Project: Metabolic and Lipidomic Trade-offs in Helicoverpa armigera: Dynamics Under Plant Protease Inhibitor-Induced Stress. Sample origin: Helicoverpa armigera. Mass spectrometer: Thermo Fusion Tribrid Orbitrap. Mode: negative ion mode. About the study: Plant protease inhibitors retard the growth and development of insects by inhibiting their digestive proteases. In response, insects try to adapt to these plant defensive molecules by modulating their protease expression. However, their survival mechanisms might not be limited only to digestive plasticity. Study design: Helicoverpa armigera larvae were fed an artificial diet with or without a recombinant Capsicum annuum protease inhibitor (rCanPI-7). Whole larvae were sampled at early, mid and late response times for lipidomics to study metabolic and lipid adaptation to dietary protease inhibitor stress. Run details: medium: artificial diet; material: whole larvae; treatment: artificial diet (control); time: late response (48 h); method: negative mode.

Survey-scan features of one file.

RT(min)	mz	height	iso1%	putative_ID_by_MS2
0.07	336.8587	2.0e5	-
0.07	326.8299	1.1e5	-
0.09	472.8335	2.6e5	-
0.09	540.8211	1.5e5	-
0.12	394.8906	3.8e5	8
0.12	326.9032	1.7e5	-
0.41	316.9477	1.8e5	-
0.45	248.9604	1.2e5	-
0.46	452.9227	2.0e5	-
0.48	384.9352	1.9e5	-
0.48	520.9101	1.6e5	-
0.48	588.8977	1.2e5	-
0.55	359.0988	2.8e6	-
0.55	370.9752	1.6e6	-
0.55	279.0394	1.1e6	10
0.55	391.1020	6.6e5	-
0.55	347.9961	6.5e5	-
0.55	256.0598	5.4e5	-
0.55	377.0862	2.2e5	-
0.55	393.0990	2.1e5	-
0.58	349.0705	5.6e6	16
0.58	441.0062	1.6e6	16
0.58	401.1309	1.2e6	15
0.58	376.0892	6.7e5	-
0.58	521.1526	3.8e5	19	C21H29O15-
0.58	306.9690	2.9e5	-
0.58	360.7144	2.6e5	-
0.58	387.1152	2.5e5	13
0.58	393.0601	2.5e5	14	C14H18O11P-
0.58	362.7144	2.4e5	-
0.58	511.1236	1.7e5	-
0.58	313.0982	1.5e5	17
0.58	438.2004	1.2e5	-
0.58	355.1256	1.2e5	-
0.61	427.0868	4.5e6	18
0.61	372.0766	1.0e6	17
0.61	302.1016	8.0e5	9	Glycero-3-phosphocholine, C8H20NO6P [M+HCOO]-
0.61	357.0570	7.1e5	-
0.61	302.0460	3.9e5	-
0.61	267.0741	3.2e5	11
0.61	334.0762	3.1e5	-
0.61	293.0497	2.4e5	-
0.61	431.1205	2.2e5	-
0.61	329.1724	2.0e5	-
0.61	292.0729	1.8e5	-
0.61	242.0803	1.8e5	-	C7H17NO6P-
0.61	483.2378	1.5e5	29
0.61	292.1408	1.1e5	-
0.61	255.9970	1.1e5	-
0.61	319.1437	1.1e5	-
0.61	308.0993	1.0e5	-
0.61	305.0884	1.0e5	-
0.61	299.0989	1.0e5	-
0.61	411.1086	9.9e4	-
0.64	329.0885	1.1e6	14
0.64	264.0286	8.9e5	-
0.64	243.0627	4.4e5	9
0.64	459.1633	4.3e5	22
0.64	289.0685	4.1e5	10
0.64	442.1366	3.7e5	20
0.64	532.2793	3.6e5	28	C26H38N5O7-
0.64	253.9998	3.0e5	-
0.64	298.1150	2.4e5	-
0.64	266.0888	1.9e5	-
0.64	362.1202	1.7e5	-
0.64	395.1944	1.7e5	19	C18H27N4O6-
0.64	478.1403	1.6e5	21
0.64	318.1176	1.6e5	-
0.64	485.0928	1.5e5	-
0.64	339.1416	1.5e5	-
0.64	347.9902	1.5e5	-
0.64	229.0237	1.5e5	-
0.64	443.1569	1.4e5	-
0.64	607.2150	1.4e5	29
0.64	461.1314	1.2e5	-
0.64	256.1309	1.2e5	-
0.64	386.0632	1.2e5	-
0.64	325.1260	1.2e5	-
0.64	327.0244	1.1e5	-
0.64	364.0920	1.1e5	-
0.64	312.9853	1.1e5	-
0.64	259.1305	1.1e5	-
0.67	359.0996	2.4e7	17
0.67	432.1522	1.5e6	20
0.67	443.0609	4.4e5	17
0.67	313.0937	3.4e5	16
0.67	269.0884	3.1e5	-
0.67	333.0947	3.1e5	-
0.67	421.1376	2.9e5	18
0.67	294.1566	2.8e5	-
0.67	310.1151	2.7e5	-
0.67	296.8829	2.3e5	-
0.67	418.1367	2.1e5	-
0.67	375.1318	2.1e5	19
0.67	457.2932	2.0e5	27
0.67	444.1887	2.0e5	-
0.67	433.1363	1.9e5	20
0.67	299.0446	1.6e5	-
0.67	253.0935	1.5e5	-
0.67	478.1732	1.5e5	-
